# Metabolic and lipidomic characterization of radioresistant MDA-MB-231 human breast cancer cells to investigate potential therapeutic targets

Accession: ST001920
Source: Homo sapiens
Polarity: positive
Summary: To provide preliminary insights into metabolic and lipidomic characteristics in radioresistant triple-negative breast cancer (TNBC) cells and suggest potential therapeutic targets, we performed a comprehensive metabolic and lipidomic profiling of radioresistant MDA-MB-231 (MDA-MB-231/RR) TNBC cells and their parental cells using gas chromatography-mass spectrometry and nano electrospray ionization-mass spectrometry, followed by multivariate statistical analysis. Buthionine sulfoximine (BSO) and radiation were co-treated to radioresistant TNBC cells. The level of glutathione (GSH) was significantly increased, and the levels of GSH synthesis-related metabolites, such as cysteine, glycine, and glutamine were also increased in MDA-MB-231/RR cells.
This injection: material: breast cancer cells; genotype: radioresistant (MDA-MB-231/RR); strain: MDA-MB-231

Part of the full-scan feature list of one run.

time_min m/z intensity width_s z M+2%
0.94 1010.3 5.4e4 5 - -
0.94 585.1 5.1e4 8 - -
0.95 803.0 1.3e5 12 - -
0.95 819.1 7.5e4 18 - -
0.95 732.5 6.5e4 6 - -
0.95 563.2 4.9e4 2 - -
0.95 1009.4 4.5e4 8 - -
0.96 1011.2 1.7e5 14 - -
0.96 802.1 8.4e4 7 - -
0.96 817.0 4.5e4 16 - -
0.96 760.7 1.1e5 1 - -
0.96 788.5 7.3e4 8 - -
0.96 506.6 1.4e5 8 - -
0.96 803.2 9.5e4 3 1 -
0.97 1010.7 1.2e5 2 - -
0.97 801.0 7.8e4 14 - -
0.97 758.6 4.8e4 12 1 -
0.97 1013.0 7.5e4 5 - -
0.97 578.6 4.3e4 17 - -
0.98 787.1 1.3e5 5 - -
0.98 785.7 4.8e4 10 - -
0.98 733.5 4.3e4 4 - -
0.98 1010.3 5.8e4 5 - -
0.98 507.6 6.4e4 7 - -
0.98 784.8 4.9e4 11 - -
0.98 800.1 4.5e4 4 - -
0.99 761.6 6.1e4 6 - -
0.99 720.4 4.5e4 5 - -
0.99 788.1 9.4e4 6 - -
0.99 507.7 5.8e4 1 - -
0.99 594.8 4.7e4 12 - -
1.00 818.3 4.6e4 6 - -
1.00 563.1 4.5e4 5 1 -
1.00 895.9 4.7e4 4 - -
1.01 800.8 9.2e4 8 - -
1.01 786.2 9.0e4 2 - -
1.01 786.6 1.3e5 3 - -
1.01 802.3 9.7e4 9 - -
1.01 819.4 7.0e4 8 - -
1.01 1009.3 5.3e4 8 - -
1.02 1010.5 7.0e4 2 - -
1.02 802.0 6.7e4 6 - -
1.02 732.5 5.8e4 9 - -
1.02 818.2 5.2e4 2 - -
1.02 578.8 4.5e4 6 - -
1.03 1011.4 1.9e5 8 - -
1.03 732.2 4.9e4 2 - -
1.04 1010.7 9.8e4 1 - -
1.04 1012.9 6.6e4 1 1 -
1.04 802.2 7.0e4 2 - -
1.04 789.1 6.2e4 10 - -
1.04 507.6 5.7e4 3 - -
1.05 786.7 1.4e5 4 - -
1.05 761.2 5.7e4 1 - -
1.05 804.2 7.9e4 11 - -
1.05 594.9 4.4e4 9 - -
1.05 787.9 8.5e4 1 - -
1.06 761.6 6.6e4 5 - -
1.06 720.5 4.9e4 8 - -
1.06 1010.3 6.4e4 3 - -
1.06 732.7 4.6e4 1 - -
1.06 1012.6 1.1e5 6 - -
1.06 786.4 9.4e4 1 - -
1.06 785.7 4.4e4 3 - -
1.06 803.0 1.1e5 12 - -
1.06 818.2 5.2e4 6 - -
1.07 819.8 5.5e4 8 - -
1.07 820.0 5.1e4 15 - -
1.07 819.8 4.3e4 8 - -
1.08 787.6 1.3e5 13 - -
1.08 803.9 6.0e4 3 - -
1.08 759.9 4.9e4 1 - -
1.08 789.2 4.7e4 3 - -
1.08 1011.9 1.1e5 3 - -
1.08 761.1 6.2e4 2 - -
1.08 585.1 5.2e4 9 - -
1.08 1011.4 1.6e5 4 - -
1.08 800.3 5.9e4 3 - -
1.08 1009.2 5.6e4 9 - -
1.09 760.5 1.3e5 12 - -
1.09 595.0 4.5e4 5 - -
1.09 507.6 5.5e4 3 1 -
1.09 758.6 4.8e4 5 - -
1.10 803.9 7.0e4 17 - -
1.10 800.2 5.1e4 4 - -
1.10 787.1 1.5e5 10 - -
1.10 818.8 7.3e4 9 - -
1.10 1010.3 5.7e4 4 - -
1.10 507.6 5.6e4 3 - -
1.11 1012.3 1.2e5 12 1 -
1.11 784.7 4.3e4 7 - -
1.11 819.3 7.5e4 8 - -
1.11 802.4 8.1e4 4 - -
1.11 804.6 4.6e4 1 - -
1.12 760.6 1.3e5 2 1 -
1.12 1013.1 6.6e4 5 - -
1.12 1010.8 1.2e5 2 - -
1.13 787.9 1.1e5 14 - -
1.13 1014.4 4.5e4 5 - -
1.14 788.0 9.5e4 2 - -
1.14 578.7 4.3e4 11 - -
1.15 732.6 5.8e4 4 - -
1.15 720.4 5.0e4 5 - -
1.15 802.9 1.2e5 24 - -
1.15 758.5 4.9e4 5 - -
1.15 802.0 7.8e4 13 - -
1.15 804.3 7.5e4 6 - -
1.15 1012.4 1.3e5 3 - -
1.16 786.7 1.6e5 10 - -
1.16 818.8 8.5e4 10 - -
1.16 563.1 4.2e4 5 - -
1.17 803.6 8.8e4 2 - -
1.17 802.5 8.6e4 1 - -
1.17 819.2 6.8e4 4 1 -
1.17 1012.3 1.3e5 4 1 -
1.17 801.1 9.4e4 6 - -
1.17 820.2 4.8e4 8 - -
1.18 761.5 6.9e4 7 1 -
1.18 585.1 6.0e4 7 - -
1.18 611.0 4.8e4 4 - -
1.18 800.0 4.3e4 3 - -
1.18 789.4 4.3e4 3 - -
1.19 802.3 9.3e4 13 - -
1.19 1010.2 4.9e4 6 - -
1.19 789.0 5.9e4 10 1 -
1.19 1012.6 1.0e5 2 - -
1.19 804.0 6.6e4 5 - -
1.20 761.2 6.2e4 3 - -
1.20 585.3 5.1e4 3 - -
1.20 787.3 1.2e5 3 - -
1.20 760.0 4.9e4 2 - -
1.20 800.6 7.6e4 1 - -
1.20 1011.5 1.7e5 6 - -
1.20 507.6 6.3e4 5 1 -
1.20 1009.3 4.8e4 13 - -
1.21 758.5 4.4e4 8 - -
1.21 787.1 1.3e5 15 1 -
1.21 1012.0 1.3e5 9 - -
1.21 801.7 4.9e4 3 - -
1.21 803.1 1.0e5 3 - -
1.21 786.4 1.2e5 6 - -
1.21 818.2 4.4e4 4 - -
1.22 800.6 7.1e4 5 - -
1.22 506.6 1.6e5 13 - -
1.22 803.6 8.1e4 6 - -
1.22 1013.5 7.0e4 3 - -
1.22 784.7 4.5e4 3 - -
1.22 819.7 5.4e4 2 - -
1.23 1013.3 7.8e4 10 - -
1.23 1009.1 4.8e4 1 - -
1.23 788.0 1.1e5 9 - -
1.23 819.3 6.7e4 4 - -
1.23 786.0 5.9e4 3 - -
1.23 819.0 8.1e4 16 - -
1.23 761.7 6.4e4 5 - -
1.23 818.4 5.3e4 2 - -
1.24 732.6 5.8e4 6 - -
1.24 594.8 4.4e4 6 - -
1.24 734.6 4.3e4 9 - -
1.24 786.0 6.6e4 1 - -
1.25 800.9 8.3e4 11 - -
1.25 1011.3 1.7e5 10 - -
1.25 803.1 1.1e5 4 - -
1.25 720.4 4.5e4 10 - -
1.25 895.7 4.5e4 7 - -
1.25 787.2 1.3e5 1 - -
1.25 784.6 4.7e4 8 - -
1.26 563.2 4.4e4 7 - -
1.26 788.7 5.9e4 2 1 -
1.26 801.5 6.1e4 1 - -
1.26 611.0 4.7e4 6 - -
1.26 818.2 4.3e4 3 - -
1.27 816.9 5.1e4 13 - -
1.27 1010.3 5.4e4 8 - -
1.27 788.4 8.5e4 10 - -
1.28 760.6 1.2e5 14 1 -
1.28 1011.3 1.7e5 12 - -
1.28 786.6 1.3e5 4 - -
1.28 785.8 4.5e4 1 - -
1.28 1011.9 1.1e5 1 - -
1.29 1012.2 1.2e5 9 - -
1.29 800.1 4.3e4 4 - -
1.30 732.6 6.3e4 7 - -
1.30 1011.1 1.5e5 5 - -
1.30 802.0 5.6e4 3 - -
1.30 761.1 4.9e4 1 - -
1.30 1013.7 6.7e4 3 - -
1.30 803.8 8.5e4 6 1 -
1.30 758.7 4.8e4 20 - -
1.31 563.2 5.1e4 5 - -
1.31 759.1 4.3e4 5 - -
1.31 1012.5 1.2e5 3 - -
1.31 507.6 6.5e4 7 1 -
1.31 786.6 1.4e5 4 - -
1.31 801.4 6.4e4 4 - -
1.32 1010.6 9.7e4 2 - -
1.32 761.4 7.1e4 4 - -
1.32 785.8 5.6e4 3 - -
1.32 585.2 6.0e4 6 - -
1.32 610.5 4.4e4 4 - -
